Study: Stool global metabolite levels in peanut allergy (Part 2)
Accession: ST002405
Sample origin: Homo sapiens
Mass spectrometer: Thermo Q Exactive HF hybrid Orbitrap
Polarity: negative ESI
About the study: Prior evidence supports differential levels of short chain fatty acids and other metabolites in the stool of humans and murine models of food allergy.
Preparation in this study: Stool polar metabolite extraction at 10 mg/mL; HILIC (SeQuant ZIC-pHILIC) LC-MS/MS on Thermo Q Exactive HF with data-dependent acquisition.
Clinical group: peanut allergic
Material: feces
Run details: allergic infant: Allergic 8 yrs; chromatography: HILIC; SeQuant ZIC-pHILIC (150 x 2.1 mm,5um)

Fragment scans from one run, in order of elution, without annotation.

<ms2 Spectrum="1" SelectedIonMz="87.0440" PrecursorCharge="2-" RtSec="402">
<masses>54.1292 55.4111 59.0048 69.3112 69.3540 69.3833 72.3661 75.4414 75.4465 75.4682 75.5220 75.5351 78.8567 78.8612 78.9437 82.5030 82.5168 82.5924 87.0441 95.0587 96.2285 102.7782</masses>
<heights>3 3 3 3 3 4 3 4 3 5 3 4 4 4 3 3 3 3 100 3 4 3</heights>
</ms2>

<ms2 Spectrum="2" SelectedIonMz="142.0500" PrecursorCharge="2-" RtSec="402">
<masses>54.8558 58.1720 75.6226 75.6946 79.0992 94.9379 101.0633 107.8733 117.0103 121.7804 133.2336 138.3939 138.5601 142.0501 155.4058</masses>
<heights>1 1 2 2 2 2 2 3 2 2 3 2 2 100 2</heights>
</ms2>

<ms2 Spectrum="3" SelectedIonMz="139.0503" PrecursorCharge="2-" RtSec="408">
<masses>59.4871 75.7538 77.9388 79.1424 82.5544 82.7704 82.7954 82.8339 82.8540 82.9795 86.3582 96.2202 101.2055 102.3769 107.8721 130.9301 133.4107 139.0498 155.6167</masses>
<heights>42 60 73 48 55 42 62 44 68 45 56 62 47 42 65 51 54 100 73</heights>
</ms2>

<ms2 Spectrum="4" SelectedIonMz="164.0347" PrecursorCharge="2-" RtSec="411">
<masses>72.0080 120.0445 147.0444</masses>
<heights>25 17 100</heights>
</ms2>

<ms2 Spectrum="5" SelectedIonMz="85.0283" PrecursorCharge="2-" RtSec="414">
<masses>55.0178 57.0334 58.9327 66.0781 71.0124 71.5280 77.9359 78.4230 78.5663 78.6639 78.8662 85.0285 90.1517</masses>
<heights>100 86 9 9 14 8 13 8 10 9 8 79 13</heights>
</ms2>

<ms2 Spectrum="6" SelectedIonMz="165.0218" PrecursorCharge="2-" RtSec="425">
<masses>63.9614 72.0080 72.9920 73.0113 76.9691 79.9562 87.0075 101.0234 114.9847 121.0482 147.0441 148.0478 149.0087 149.9984 165.0214</masses>
<heights>3 18 17 5 3 6 5 33 3 5 5 100 3 15 46</heights>
</ms2>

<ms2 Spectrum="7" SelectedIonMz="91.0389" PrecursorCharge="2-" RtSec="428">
<masses>59.0127 59.9661 74.9897 75.9611 93.0003</masses>
<heights>29 11 100 4 68</heights>
</ms2>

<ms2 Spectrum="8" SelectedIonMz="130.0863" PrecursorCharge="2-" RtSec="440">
<masses>54.5737 61.5518 75.5973 75.6018 75.6404 77.8203 79.0099 82.6244 82.7378 107.8755 130.0864 133.3945</masses>
<heights>1 1 1 1 1 1 1 1 1 1 100 1</heights>
</ms2>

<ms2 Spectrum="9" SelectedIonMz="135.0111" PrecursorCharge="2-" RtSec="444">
<masses>50.2934 54.1246 54.1275 63.9610 64.4127 69.5802 75.6086 75.7705 76.9688 78.3233 79.1520 79.1700 79.2291 79.9564 82.8141 82.8668 82.9799 83.0079 96.2252 107.8774 133.3183 138.5618</masses>
<heights>14 19 14 98 14 15 16 20 78 16 17 16 16 100 16 19 16 15 21 20 21 17</heights>
</ms2>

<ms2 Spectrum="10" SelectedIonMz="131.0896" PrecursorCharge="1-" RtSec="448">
<masses>58.9341 77.9399 85.0647 107.8740 131.0900</masses>
<heights>1 1 4 1 100</heights>
</ms2>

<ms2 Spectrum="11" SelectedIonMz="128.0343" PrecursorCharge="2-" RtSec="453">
<masses>75.4779 78.6227 82.0284 82.4122 86.3603 96.2203 128.0344 138.5601</masses>
<heights>1 1 2 1 1 1 100 1</heights>
</ms2>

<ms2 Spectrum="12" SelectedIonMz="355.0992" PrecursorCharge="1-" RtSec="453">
<masses>61.9872 83.0128 89.0234 142.0502 202.0718 292.1033</masses>
<heights>33 6 100 26 10 37</heights>
</ms2>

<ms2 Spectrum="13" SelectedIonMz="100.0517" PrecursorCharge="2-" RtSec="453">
<masses>58.9305 64.4053 64.4094 71.0124 71.6817 75.0434 76.6918 78.2127 78.3929 78.4178 81.9987 85.6528 85.8878 94.4730 104.1378 107.8722 113.0594 127.0753 133.4882 159.0533 165.2681 183.9539</masses>
<heights>25 16 19 100 19 20 18 20 21 18 23 21 28 22 22 20 74 41 23 19 19 22</heights>
</ms2>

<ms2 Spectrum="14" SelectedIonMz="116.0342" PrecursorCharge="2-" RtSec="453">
<masses>72.0441 74.0236 116.0342 133.1882</masses>
<heights>12 100 11 4</heights>
</ms2>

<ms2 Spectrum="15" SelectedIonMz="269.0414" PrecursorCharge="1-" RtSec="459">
<masses>61.9873 162.0557 206.0457</masses>
<heights>100 4 15</heights>
</ms2>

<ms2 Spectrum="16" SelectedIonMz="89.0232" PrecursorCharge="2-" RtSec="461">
<masses>51.1129 51.8914 54.1238 59.0126 62.0686 62.8594 64.4108 66.0593 71.0125 75.4474 78.9658 82.5029 82.5928 82.5986 82.6868 86.4823 87.0072 89.0234 92.7638 96.2215 107.8730</masses>
<heights>1 1 1 2 1 1 1 1 3 2 1 1 1 1 1 1 1 100 1 1 2</heights>
</ms2>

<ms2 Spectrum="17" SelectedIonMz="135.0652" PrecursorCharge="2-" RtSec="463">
<masses>54.1258 57.0332 59.0124 64.4145 69.0330 69.7759 71.0123 73.0285 76.0259 76.0554 76.1014 76.1207 79.5532 82.9585 85.0278 87.0436 103.0383 107.8754 117.0544 133.5385 133.5493 135.0645</masses>
<heights>9 29 34 7 9 6 11 100 7 6 6 6 7 6 30 24 12 6 10 7 8 24</heights>
</ms2>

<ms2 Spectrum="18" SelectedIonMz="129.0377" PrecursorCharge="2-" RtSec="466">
<masses>58.9337 66.9225 75.6108 75.6673 78.9907 79.2337 82.6382 83.0320 86.3617 90.7272 95.1553 96.2229 105.0327 107.8751 129.0380 133.4679</masses>
<heights>1 1 1 1 1 1 1 1 1 1 1 1 1 1 100 1</heights>
</ms2>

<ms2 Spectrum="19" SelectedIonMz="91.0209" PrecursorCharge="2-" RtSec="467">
<masses>59.0127 59.9662 74.9897 75.9607 91.0211 93.0003</masses>
<heights>9 11 100 4 17 74</heights>
</ms2>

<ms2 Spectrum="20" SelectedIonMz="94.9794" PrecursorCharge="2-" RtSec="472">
<masses>76.9689 94.9796</masses>
<heights>100 44</heights>
</ms2>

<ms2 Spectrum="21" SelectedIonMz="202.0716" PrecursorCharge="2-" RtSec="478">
<masses>59.0127 61.9872 71.0130 75.8724 75.8948 77.9393 82.7802 84.0444 96.2195 112.0389 133.5374 140.0707 140.1154 155.7560 156.0659 158.0277 158.0816 184.0611 202.0719</masses>
<heights>8 3 1 1 1 1 1 14 1 1 1 6 3 1 6 1 3 5 100</heights>
</ms2>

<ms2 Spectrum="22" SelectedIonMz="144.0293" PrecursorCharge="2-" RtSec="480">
<masses>70.6973 72.0439 75.3491 82.0288 82.1745 121.7873 126.0188 133.7406 144.0304</masses>
<heights>3 5 3 100 3 3 69 3 4</heights>
</ms2>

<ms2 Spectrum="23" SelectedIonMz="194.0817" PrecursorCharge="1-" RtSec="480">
<masses>94.0288</masses>
<heights>100</heights>
</ms2>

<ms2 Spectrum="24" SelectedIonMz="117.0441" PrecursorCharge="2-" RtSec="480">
<masses>70.6936 71.0489 72.1994 73.0282 75.5053 77.9418 79.0040 82.5621 82.5880 82.6437 82.6776 82.7173 86.3593 96.2231 101.1168 120.4657 133.2960 138.5544 155.4728 159.0597 183.6928 220.3364</masses>
<heights>57 81 60 80 64 68 60 68 63 61 66 69 77 58 57 60 92 59 100 60 73 56</heights>
</ms2>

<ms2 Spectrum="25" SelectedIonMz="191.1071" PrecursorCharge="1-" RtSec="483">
<masses>55.0178 73.0284 191.1073</masses>
<heights>3 100 4</heights>
</ms2>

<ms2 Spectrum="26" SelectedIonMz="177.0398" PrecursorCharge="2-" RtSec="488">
<masses>59.0125 71.0124 72.9916 73.0284 85.0284 87.0072 87.0441 115.0391 117.0183 134.0601 160.0391 177.0400</masses>
<heights>5 5 5 22 15 6 32 31 100 8 5 78</heights>
</ms2>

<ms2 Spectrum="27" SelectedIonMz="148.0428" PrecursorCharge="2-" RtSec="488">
<masses>50.5415 59.3189 69.0071 69.2429 70.6971 72.3264 75.1301 77.9405 78.4692 82.1159 82.1410 82.1979 82.4358 86.3622 93.6449 96.2264 99.6315 100.0390 116.1497 119.9749 121.7838 148.0428</masses>
<heights>5 5 5 5 5 5 7 6 6 7 7 7 6 7 6 8 6 31 7 8 7 100</heights>
</ms2>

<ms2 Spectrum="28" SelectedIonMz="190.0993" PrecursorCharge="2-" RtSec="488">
<masses>53.4518 58.9368 59.9841 64.4146 77.9431 78.4374 78.4611 82.0353 82.2503 85.8598 85.8995 86.1547 94.4339 94.4726 99.2620 107.8780 109.8851 116.0023 129.8419 155.7310 176.6953 190.0994</masses>
<heights>4 5 8 5 6 4 4 4 5 4 5 4 5 5 4 5 5 4 4 4 4 100</heights>
</ms2>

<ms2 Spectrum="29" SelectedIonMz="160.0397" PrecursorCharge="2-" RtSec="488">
<masses>104.0492 131.0371 132.0438 133.2416 155.4125 160.0397</masses>
<heights>1 2 2 1 1 100</heights>
</ms2>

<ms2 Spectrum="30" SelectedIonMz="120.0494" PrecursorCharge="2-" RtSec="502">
<masses>59.0128 64.4156 69.5246 70.6967 77.9439 78.6164 81.8162 81.8540 83.0491 85.8698 85.8950 86.3653 109.0641 116.7571 133.5749 135.0799</masses>
<heights>100 6 4 6 7 5 6 6 47 6 6 6 11 5 6 25</heights>
</ms2>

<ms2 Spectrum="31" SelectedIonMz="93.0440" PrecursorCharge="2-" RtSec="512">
<masses>50.5048 54.1254 58.0048 58.9365 59.9841 69.2892 69.4441 69.4577 69.4620 71.0128 72.4284 72.4516 73.0103 74.9896 75.6135 76.9862 82.6081 86.3578 86.3638 94.9972 96.2244</masses>
<heights>5 5 11 7 42 7 7 6 6 100 7 7 7 9 7 34 7 8 11 20 10</heights>
</ms2>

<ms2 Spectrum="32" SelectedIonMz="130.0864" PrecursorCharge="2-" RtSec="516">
<masses>130.0866</masses>
<heights>100</heights>
</ms2>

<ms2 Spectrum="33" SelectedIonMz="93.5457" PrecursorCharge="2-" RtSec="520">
<masses>69.4785 71.0125 72.5027 75.6539 75.6580 75.8413 79.0091 79.1399 86.3610 96.2250 118.1649 121.7819 133.4417 133.4544 155.6536 159.0705 177.5054</masses>
<heights>59 97 67 72 62 63 71 56 67 73 58 61 100 53 59 58 52</heights>
</ms2>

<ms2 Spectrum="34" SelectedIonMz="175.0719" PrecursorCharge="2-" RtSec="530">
<masses>86.0602 132.0658</masses>
<heights>10 100</heights>
</ms2>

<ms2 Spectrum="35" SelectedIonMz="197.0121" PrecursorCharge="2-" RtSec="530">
<masses>80.9641 197.0124</masses>
<heights>100 59</heights>
</ms2>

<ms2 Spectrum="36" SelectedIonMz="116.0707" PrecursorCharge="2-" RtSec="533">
<masses>50.8491 55.0027 61.1781 66.5777 70.6920 72.1296 72.4524 82.7381 96.2205 107.8690 116.0708 121.7776 133.3303</masses>
<heights>1 1 1 1 3 1 1 1 2 1 100 1 3</heights>
</ms2>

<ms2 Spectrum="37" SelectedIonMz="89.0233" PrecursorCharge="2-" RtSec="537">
<masses>59.0125 69.1665 71.0126 75.5464 77.8229 77.9454 82.5706 82.5886 82.5936 82.6515 82.6575 82.6626 86.4718 86.4778 89.0234 90.6435 95.1164 96.2281 98.3445 103.7142 107.8855</masses>
<heights>1 1 5 2 1 1 1 2 1 1 1 1 1 1 100 1 1 1 1 1 1</heights>
</ms2>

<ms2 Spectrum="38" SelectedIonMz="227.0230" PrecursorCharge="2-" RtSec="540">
<masses>71.0126 79.9564 80.9642 115.0392 127.0392 209.0123 227.0232</masses>
<heights>3 5 69 7 6 4 100</heights>
</ms2>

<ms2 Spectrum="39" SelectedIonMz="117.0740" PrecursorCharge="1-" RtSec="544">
<masses>71.0490 77.9364 86.3560 90.1402 96.2173 117.0743</masses>
<heights>1 1 1 1 1 100</heights>
</ms2>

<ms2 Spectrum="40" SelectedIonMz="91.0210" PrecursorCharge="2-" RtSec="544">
<masses>59.0127 59.9661 74.9897 75.9614 91.0211 93.0004</masses>
<heights>5 10 100 6 19 73</heights>
</ms2>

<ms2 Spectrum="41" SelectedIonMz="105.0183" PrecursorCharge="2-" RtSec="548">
<masses>54.1227 59.0129 65.5389 69.6259 69.6875 72.6233 72.9921 75.0077 75.7159 75.7209 75.7481 75.7893 77.9375 79.2729 79.3549 82.7820 82.8756 82.9708 82.9767 85.7948 96.2195 105.0184</masses>
<heights>2 12 1 2 2 2 33 26 2 2 2 2 2 2 2 1 2 2 2 2 2 100</heights>
</ms2>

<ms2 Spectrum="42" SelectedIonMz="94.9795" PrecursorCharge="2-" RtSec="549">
<masses>76.9690 94.9796</masses>
<heights>100 42</heights>
</ms2>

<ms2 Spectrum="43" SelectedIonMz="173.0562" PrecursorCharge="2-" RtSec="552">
<masses>101.0711 125.0231 127.0505 129.0663 145.0615 154.9469 155.0456 173.0580</masses>
<heights>20 5 100 6 8 4 30 10</heights>
</ms2>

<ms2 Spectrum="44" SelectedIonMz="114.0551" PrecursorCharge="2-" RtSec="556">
<masses>66.0336 75.6813 82.7236 82.7292 86.0233 112.0390 114.0552 133.3872</masses>
<heights>1 1 1 1 1 1 100 1</heights>
</ms2>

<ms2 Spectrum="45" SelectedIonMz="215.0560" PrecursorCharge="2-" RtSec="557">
<masses>59.0126 71.0127 73.0281 75.0079 83.0491 85.0282 87.0080 99.0445 101.0230 111.0438 113.0233 125.0234 127.0757 139.0389 145.0978 153.0917 167.0347 171.1030 185.0445 197.0458 197.0817 215.0562</masses>
<heights>2 3 1 6 3 3 6 2 1 1 2 3 3 6 7 3 1 6 2 3 7 100</heights>
</ms2>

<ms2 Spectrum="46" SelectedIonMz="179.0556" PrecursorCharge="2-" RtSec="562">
<masses>59.0127 71.0126 73.0284 75.0074 85.0284 101.0233 103.0389 119.0341 161.0448 179.0558</masses>
<heights>9 3 9 4 1 3 2 36 8 100</heights>
</ms2>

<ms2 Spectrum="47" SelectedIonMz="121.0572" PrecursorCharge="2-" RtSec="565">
<masses>54.1250 59.9840 71.0128 75.8329 75.9020 76.2824 77.9392 79.1787 82.8404 83.1250 85.7915 96.2206 100.2206 107.8727 121.0573 133.5425 133.5537 141.0914 144.7973 155.7668 184.0517 220.4879</masses>
<heights>12 18 19 13 12 11 14 13 12 12 13 12 12 15 100 17 14 19 12 20 14 13</heights>
</ms2>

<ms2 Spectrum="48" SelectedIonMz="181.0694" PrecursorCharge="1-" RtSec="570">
<masses>72.0080 73.0112 93.0335 94.0369 119.0494 120.0527 163.0399 164.0429 181.0698</masses>
<heights>8 2 3 7 3 14 2 40 100</heights>
</ms2>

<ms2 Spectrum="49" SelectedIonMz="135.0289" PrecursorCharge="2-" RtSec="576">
<masses>59.0126 71.0125 72.9921 75.0078 117.0180 135.0292</masses>
<heights>10 4 11 100 9 86</heights>
</ms2>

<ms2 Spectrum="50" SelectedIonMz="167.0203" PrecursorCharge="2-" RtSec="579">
<masses>69.0084 96.0194 97.0035 124.0145 142.0249 167.0207</masses>
<heights>3 5 1 25 1 100</heights>
</ms2>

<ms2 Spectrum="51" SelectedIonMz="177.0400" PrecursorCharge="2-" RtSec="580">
<masses>57.0335 69.0334 72.9921 73.0282 85.0285 87.0075 87.0438 97.0285 99.0074 129.0186 147.0295 159.0293 177.0401</masses>
<heights>8 5 56 4 100 4 5 26 5 49 7 56 17</heights>
</ms2>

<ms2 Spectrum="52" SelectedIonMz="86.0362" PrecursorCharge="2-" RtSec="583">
<masses>52.9318 61.7761 64.4197 71.0126 71.9522 75.1216 75.3690 81.9598 82.0321 82.4385 96.2310 107.8866 110.0271 121.7964 133.6952</masses>
<heights>14 16 20 100 15 18 16 17 21 17 17 27 17 16 18</heights>
</ms2>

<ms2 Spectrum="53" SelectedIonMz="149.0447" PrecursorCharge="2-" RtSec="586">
<masses>57.0332 59.0128 71.0126 72.3633 73.0282 75.5472 77.9477 78.9415 78.9741 82.5701 83.0126 86.3746 86.4598 87.0440 89.0233 99.9138 101.0236 113.0232 121.7929 131.0341 149.0451 155.5956</masses>
<heights>5 100 10 3 13 3 3 4 3 4 5 3 3 4 6 4 45 3 3 5 34 4</heights>
</ms2>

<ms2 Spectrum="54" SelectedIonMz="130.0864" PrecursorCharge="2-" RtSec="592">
<masses>54.1264 58.9368 69.2043 75.3686 77.9415 78.7425 78.7537 78.8373 78.8681 82.3717 82.3772 82.4616 82.4998 86.2335 86.2515 86.3126 86.3469 86.3635 94.8671 107.8800 130.0865 133.3904</masses>
<heights>1 1 1 1 1 1 1 1 1 1 1 1 1 1 1 1 1 1 1 1 100 1</heights>
</ms2>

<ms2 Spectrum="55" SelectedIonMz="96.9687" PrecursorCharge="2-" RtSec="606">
<masses>60.9920 64.4099 71.8179 71.8430 74.8668 76.9688 77.9360 78.1790 78.2078 78.2241 78.9580 78.9656 81.8063 81.8184 81.8292 81.8345 85.6532 85.8099 86.3530 89.7782 98.9742 109.8805</masses>
<heights>79 8 8 6 6 36 7 8 7 7 13 100 7 7 9 6 7 8 9 7 6 6</heights>
</ms2>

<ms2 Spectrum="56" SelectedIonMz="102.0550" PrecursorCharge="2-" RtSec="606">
<masses>53.0957 58.9526 64.4062 69.4028 69.4186 72.2176 72.2763 72.2971 75.3279 75.3904 75.4532 77.9317 78.8440 78.9136 82.5429 85.9920 86.3491 90.4485 99.4512 102.0551 107.8620 116.4544</masses>
<heights>1 1 1 1 1 1 1 2 1 1 1 1 1 1 1 1 2 1 1 100 2 1</heights>
</ms2>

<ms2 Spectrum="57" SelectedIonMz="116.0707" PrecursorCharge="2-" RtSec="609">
<masses>58.9308 77.8834 78.7693 82.2853 86.3576 104.5092 107.8739 116.0708 133.7046</masses>
<heights>2 1 1 1 2 1 2 100 2</heights>
</ms2>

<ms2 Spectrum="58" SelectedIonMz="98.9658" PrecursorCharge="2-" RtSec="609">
<masses>53.6591 53.9893 54.1201 55.6794 60.9921 64.4065 75.6446 75.7151 77.9349 78.9643 82.4802 86.3531 90.6772 96.2135 102.3244 107.8648</masses>
<heights>10 9 13 10 100 14 13 15 17 14 12 16 12 18 10 13</heights>
</ms2>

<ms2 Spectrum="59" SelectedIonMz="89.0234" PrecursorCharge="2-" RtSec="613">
<masses>58.9324 59.0124 66.5934 66.5971 69.2793 71.0129 72.3647 72.3696 72.3875 75.5652 75.5697 77.9397 78.9622 78.9669 82.5884 89.0234 96.2209 107.8696</masses>
<heights>1 2 1 1 1 2 1 2 1 2 2 1 2 1 1 100 1 1</heights>
</ms2>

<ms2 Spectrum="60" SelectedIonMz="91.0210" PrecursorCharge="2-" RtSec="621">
<masses>59.9662 74.9897 91.0211 93.0004</masses>
<heights>10 100 20 74</heights>
</ms2>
